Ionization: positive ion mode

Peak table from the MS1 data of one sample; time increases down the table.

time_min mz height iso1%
14.95 580.578 3.6e1 -
14.95 579.578 1.7e1 -
14.95 167.989 1.1e1 -
14.96 245.878 5.0e1 -
14.96 223.991 4.5e1 -
14.96 401.292 1.4e1 -
14.96 478.445 1.2e1 -
14.97 518.478 2.1e1 -
14.97 616.576 2.0e1 -
14.97 504.451 1.3e1 -
14.97 595.603 1.3e1 -
14.98 313.270 3.7e1 -
14.98 554.557 2.5e1 -
14.98 634.620 2.4e1 -
14.98 650.649 1.6e1 -
14.98 102.088 1.1e1 -
14.98 144.986 3.7e1 -
14.98 496.490 2.4e1 -
14.98 494.813 1.5e1 -
14.98 523.514 1.3e1 -
14.99 145.958 4.8e1 -
14.99 186.983 4.7e1 -
14.99 110.018 3.8e1 -
14.99 508.490 2.9e1 -
14.99 622.622 2.4e1 -
14.99 498.495 2.1e1 -
14.99 551.541 1.3e1 -
14.99 357.255 1.0e1 -
14.99 542.205 9.1e0 -
14.99 110.935 8.9e0 -
15.00 241.889 3.2e1 -
15.00 558.504 1.6e1 -
15.00 661.655 8.1e0 -
15.01 512.531 2.8e1 -
15.01 636.636 2.8e1 -
15.01 590.562 2.5e1 -
15.01 648.647 2.3e1 -
15.01 650.664 2.1e1 -
15.01 311.256 1.5e1 -
15.02 538.528 3.8e1 -
15.02 536.520 3.8e1 -
15.02 244.890 2.3e1 -
15.02 484.493 1.8e1 -
15.02 270.094 1.7e1 -
15.02 672.637 1.6e1 -
15.02 258.914 1.5e1 -
15.02 101.968 1.0e1 -
15.03 578.566 3.4e1 -
15.03 505.263 3.0e1 -
15.03 113.965 2.9e1 -
15.03 498.516 2.3e1 -
15.04 510.496 3.4e1 41
15.04 453.791 3.4e1 -
15.04 602.555 2.6e1 -
15.04 618.601 2.2e1 -
15.04 676.675 2.2e1 -
15.04 586.523 1.7e1 -
15.04 698.657 1.1e1 -
15.04 508.482 3.2e1 -
15.04 286.906 3.0e1 -
15.04 592.581 2.9e1 -
15.04 314.911 9.1e0 -
15.05 566.568 3.7e1 -
15.05 622.632 3.1e1 -
15.05 256.914 3.0e1 -
15.05 156.987 2.3e1 -
15.05 125.974 1.3e1 -
15.05 718.702 1.1e1 -
15.05 282.908 1.0e1 -
15.06 142.988 4.0e1 -
15.06 510.505 3.3e1 -
15.06 620.613 2.8e1 -
15.06 546.508 2.4e1 -
15.06 596.610 2.4e1 -
15.06 630.603 2.2e1 -
15.06 607.595 2.0e1 -
15.06 688.659 1.6e1 -
15.06 619.588 1.5e1 -
15.07 101.072 4.8e1 -
15.07 117.960 2.9e1 -
15.07 616.581 2.4e1 -
15.07 523.507 2.2e1 -
15.07 716.698 7.1e0 -
15.08 594.594 3.0e1 -
15.08 540.541 2.8e1 -
15.08 628.555 1.4e1 -
15.08 102.507 1.2e1 -
15.08 357.265 1.2e1 -
15.08 112.972 1.0e1 -
15.09 520.486 3.0e1 -
15.09 576.545 2.6e1 -
15.09 624.639 2.6e1 -
15.09 591.573 2.2e1 -
15.09 716.209 9.1e0 -
15.09 165.993 4.7e1 -
15.09 508.489 4.4e1 -
15.09 592.588 3.9e1 -
15.09 534.503 3.2e1 -
15.09 632.610 3.2e1 -
15.09 468.453 2.6e1 -
15.09 535.506 2.2e1 -
15.09 113.520 1.1e1 -
15.10 536.517 3.5e1 -
15.10 596.599 2.9e1 -
15.10 494.462 2.6e1 -
15.10 576.556 2.5e1 -
15.10 491.451 7.1e0 -
15.11 588.539 2.6e1 -
15.11 546.499 2.5e1 -
15.11 509.508 1.5e1 -
15.11 542.209 1.4e1 -
15.12 522.499 3.8e1 -
15.12 564.552 3.6e1 -
15.12 146.981 2.9e1 -
15.12 560.520 2.8e1 -
15.12 525.536 1.4e1 -
15.12 336.314 1.0e1 -
15.13 100.956 2.8e1 -
15.13 494.818 2.7e1 -
15.13 543.206 2.5e1 -
15.13 553.546 2.0e1 -
15.13 136.025 1.7e1 -
15.13 103.958 1.5e1 -
15.13 615.560 1.3e1 -
15.14 541.204 4.4e1 -
15.14 110.019 4.2e1 -
15.14 690.684 1.6e1 -
15.14 559.493 1.4e1 -
15.14 677.686 1.3e1 -
15.14 109.519 1.1e1 -
15.14 343.821 1.1e1 -
15.15 524.518 5.1e1 -
15.15 523.489 2.4e1 -
15.15 591.563 2.1e1 -
15.15 646.632 2.0e1 -
15.15 572.513 1.9e1 -
15.15 661.641 1.7e1 -
15.15 154.977 1.6e1 -
15.15 182.196 1.5e1 -
15.15 102.134 9.7e0 -
15.15 630.604 2.8e1 -
15.15 507.480 1.9e1 -
15.15 497.490 1.3e1 -
15.15 456.449 1.2e1 -
15.15 356.831 1.1e1 -
15.16 101.070 4.6e1 -
15.16 564.543 4.3e1 -
15.16 574.536 3.6e1 -
15.16 582.585 2.8e1 -
15.16 648.644 2.8e1 -
15.16 567.577 2.0e1 -
15.16 113.516 2.0e1 -
15.16 692.687 1.6e1 -
15.16 640.585 1.5e1 -
15.16 694.704 1.1e1 -
15.16 639.133 9.1e0 -
15.17 594.593 3.8e1 -
15.17 562.536 3.5e1 -
15.17 256.913 3.1e1 -
15.17 634.619 3.1e1 -
15.17 590.573 3.0e1 -
15.17 650.660 3.0e1 -
15.17 525.519 2.4e1 -
15.17 688.642 1.4e1 -
15.17 109.513 8.5e0 -
15.18 142.991 4.7e1 -
15.18 550.538 4.4e1 -
15.18 610.635 3.4e1 -
15.18 602.564 3.3e1 -
15.18 635.640 2.5e1 -
15.18 484.479 2.5e1 -
15.18 156.991 2.4e1 -
15.18 302.981 2.0e1 -
15.18 569.570 1.5e1 -
15.18 247.878 1.4e1 -
15.18 481.464 8.3e0 -
15.19 101.010 4.8e1 -
15.19 538.530 4.2e1 -
15.19 540.553 3.8e1 -
15.19 185.985 2.1e1 -
15.19 111.279 1.1e1 -
15.19 681.591 8.5e0 -
15.20 566.562 4.6e1 -
15.20 522.503 3.8e1 -
15.20 604.583 3.1e1 -
15.20 102.507 1.8e1 -
15.20 688.670 1.8e1 -
15.20 539.205 1.7e1 -
15.20 137.963 1.6e1 -
15.20 617.581 1.6e1 -
15.20 172.989 1.0e1 -
15.20 101.508 5.3e1 -
15.20 608.612 4.2e1 -
15.20 534.510 3.7e1 -
15.20 576.546 3.5e1 -
15.20 606.604 3.3e1 -
15.20 584.612 2.4e1 -
15.20 535.506 2.1e1 -
15.20 505.249 2.0e1 -
15.20 498.509 1.8e1 -
15.20 676.676 1.8e1 -
15.20 700.676 1.1e1 -
15.21 524.511 4.3e1 -
15.21 114.016 3.9e1 -
15.21 568.587 3.3e1 -
15.21 523.497 2.1e1 -
15.21 661.635 1.9e1 -
15.21 258.907 1.4e1 -
15.21 246.877 1.3e1 -
15.21 476.425 1.1e1 -
15.21 505.458 1.0e1 -
15.21 149.022 8.1e0 -
15.22 223.986 5.2e1 24
15.22 579.568 2.4e1 -
15.22 660.651 1.7e1 -
15.22 295.888 1.1e1 -
15.22 178.992 1.1e1 -
15.23 594.588 3.6e1 57
15.23 506.469 3.1e1 -
15.23 286.912 3.0e1 -
15.23 632.598 2.8e1 -
15.23 565.552 2.6e1 -
15.23 543.199 1.8e1 -
15.23 408.365 1.3e1 -
15.23 530.475 1.3e1 -
15.24 580.577 5.0e1 -
15.24 145.961 5.0e1 -
15.24 496.485 3.8e1 -
15.24 101.968 2.1e1 -
15.24 182.191 1.5e1 -
15.25 438.405 1.4e1 -
15.26 186.979 5.4e1 -
15.26 620.607 4.6e1 -
15.26 522.495 4.4e1 -
15.26 554.557 3.3e1 -
15.26 600.553 2.7e1 -
15.26 560.529 2.5e1 -
15.26 313.913 2.2e1 -
15.26 651.656 1.9e1 -
15.26 561.527 1.8e1 -
15.26 183.965 1.6e1 -
15.26 105.956 9.9e0 -
15.26 256.917 3.2e1 -
15.26 618.592 3.0e1 -
15.26 546.501 2.9e1 -
15.26 511.492 2.2e1 -
15.26 156.993 1.9e1 -
15.26 258.901 1.6e1 -
15.27 453.783 4.4e1 -
15.27 100.960 3.0e1 -
15.27 498.500 2.4e1 -
15.27 485.281 2.0e1 -
15.27 605.572 1.9e1 -
15.27 483.464 1.0e1 -
15.27 389.830 9.1e0 -
15.28 146.985 3.3e1 -
15.28 508.488 3.3e1 -
15.28 494.815 3.2e1 -
15.28 494.469 2.6e1 -
15.28 539.538 2.6e1 -
15.28 467.278 2.5e1 -
15.28 676.666 2.4e1 -
15.28 525.529 2.2e1 -
15.28 509.486 2.0e1 -
15.28 136.019 1.4e1 -
15.28 443.323 1.1e1 -
15.29 616.576 3.0e1 -
15.29 532.487 2.7e1 -
15.29 715.192 2.2e1 -
15.29 137.967 2.0e1 -
15.29 113.964 1.8e1 -
15.29 486.494 1.0e1 -
15.29 701.655 9.1e0 -
15.30 567.565 2.8e1 -
15.30 623.627 2.2e1 -
15.30 449.263 1.1e1 -
15.30 354.944 1.0e1 -
15.31 575.529 2.5e1 -
15.31 664.671 2.2e1 -
15.31 535.511 2.1e1 -
15.31 570.608 1.8e1 -
15.31 603.567 1.8e1 -
15.31 521.471 1.7e1 -
15.31 357.271 1.4e1 -
15.31 102.125 1.1e1 -
15.31 751.549 1.0e1 -
15.31 284.911 5.1e1 -
15.31 560.510 3.1e1 -
15.31 103.960 2.3e1 -
15.31 638.654 2.3e1 -
15.31 519.476 1.5e1 -
15.31 478.434 1.4e1 -
15.32 592.582 4.8e1 -
15.32 604.571 4.5e1 -
15.32 610.631 3.7e1 -
15.32 453.788 3.3e1 -
15.32 546.505 2.9e1 -
15.32 593.277 2.7e1 -
15.32 556.572 2.3e1 -
15.32 314.278 1.9e1 -
15.32 702.699 1.5e1 -
15.33 549.512 3.2e1 -
15.33 624.633 2.9e1 -
15.33 632.604 2.7e1 -
15.33 617.574 1.9e1 -
15.33 628.570 1.8e1 -
15.33 584.618 1.6e1 -
15.33 124.964 1.3e1 -
15.33 188.976 1.3e1 -
15.34 595.599 2.8e1 -
15.34 631.607 1.4e1 -
15.35 534.507 4.8e1 -
15.35 568.576 4.6e1 -
15.35 142.992 4.2e1 -
15.35 619.604 2.5e1 -
15.35 441.330 2.4e1 -
15.35 481.315 2.4e1 -
15.35 492.457 2.0e1 -
15.35 643.618 1.5e1 -
15.36 609.608 2.5e1 -
15.36 468.439 2.3e1 -
15.36 117.961 2.3e1 -
15.36 494.808 2.3e1 -
15.36 485.288 1.8e1 -
15.36 659.621 1.7e1 -
15.36 258.907 1.5e1 -
15.36 522.511 4.3e1 -
15.36 138.978 3.8e1 -
15.36 646.622 3.7e1 -
15.36 663.655 1.8e1 -
15.36 183.962 1.7e1 -
15.37 596.606 5.0e1 -
15.37 610.620 4.0e1 -
15.37 539.523 2.3e1 -
15.37 637.636 2.1e1 -
15.37 178.993 1.5e1 -
15.38 604.586 4.1e1 -
15.38 338.339 3.4e1 -
15.38 581.570 3.2e1 -
15.38 551.534 3.1e1 -
15.38 547.492 2.4e1 -
15.38 103.957 2.0e1 -
15.38 478.428 1.6e1 -
15.38 556.473 1.6e1 -
15.38 502.425 1.2e1 -
15.39 512.515 4.7e1 -
15.39 526.526 4.0e1 -
15.39 546.511 3.4e1 -
15.39 558.507 2.7e1 -
15.39 101.965 1.6e1 -
15.39 927.262 1.4e1 -
15.39 481.447 1.2e1 -
15.40 540.545 4.7e1 -
15.40 524.521 4.7e1 -
15.40 594.600 4.7e1 -
15.40 600.552 2.5e1 -
15.40 616.588 2.5e1 -
15.40 672.637 2.2e1 -
15.40 113.970 2.1e1 -
15.40 185.988 1.6e1 -
15.40 154.966 1.4e1 -
15.41 146.984 3.4e1 -
15.41 567.572 2.3e1 -
15.41 497.479 1.9e1 -
15.41 677.683 1.8e1 -
15.41 111.281 8.1e0 -
15.42 592.575 4.6e1 -
15.42 574.546 4.5e1 -
15.42 577.550 3.6e1 -
15.42 628.588 2.3e1 -
15.42 443.355 8.6e0 -
15.42 510.499 4.9e1 -
15.42 498.504 3.3e1 -
15.42 621.613 2.9e1 -
15.42 156.992 1.8e1 -
15.42 207.019 1.7e1 -
15.43 602.569 3.7e1 -
15.43 591.573 2.8e1 -
15.43 506.470 2.8e1 -
15.43 244.885 2.3e1 -
15.43 617.584 2.1e1 -
15.43 313.913 1.6e1 -
15.43 682.622 1.1e1 -
15.44 606.589 5.5e1 -
15.44 594.588 4.9e1 -
15.44 601.560 2.4e1 -
15.44 561.513 1.8e1 -
15.44 282.910 9.9e0 -
15.45 588.550 4.1e1 -
15.45 560.524 3.9e1 -
15.45 646.631 3.2e1 -
15.45 690.685 2.2e1 -
15.45 484.486 2.2e1 -
15.45 102.129 1.5e1 -
15.45 105.956 1.3e1 -
15.46 620.605 5.4e1 -
15.46 165.991 4.0e1 -
15.46 572.515 2.6e1 -
15.46 137.970 1.8e1 -
15.46 224.993 1.1e1 -
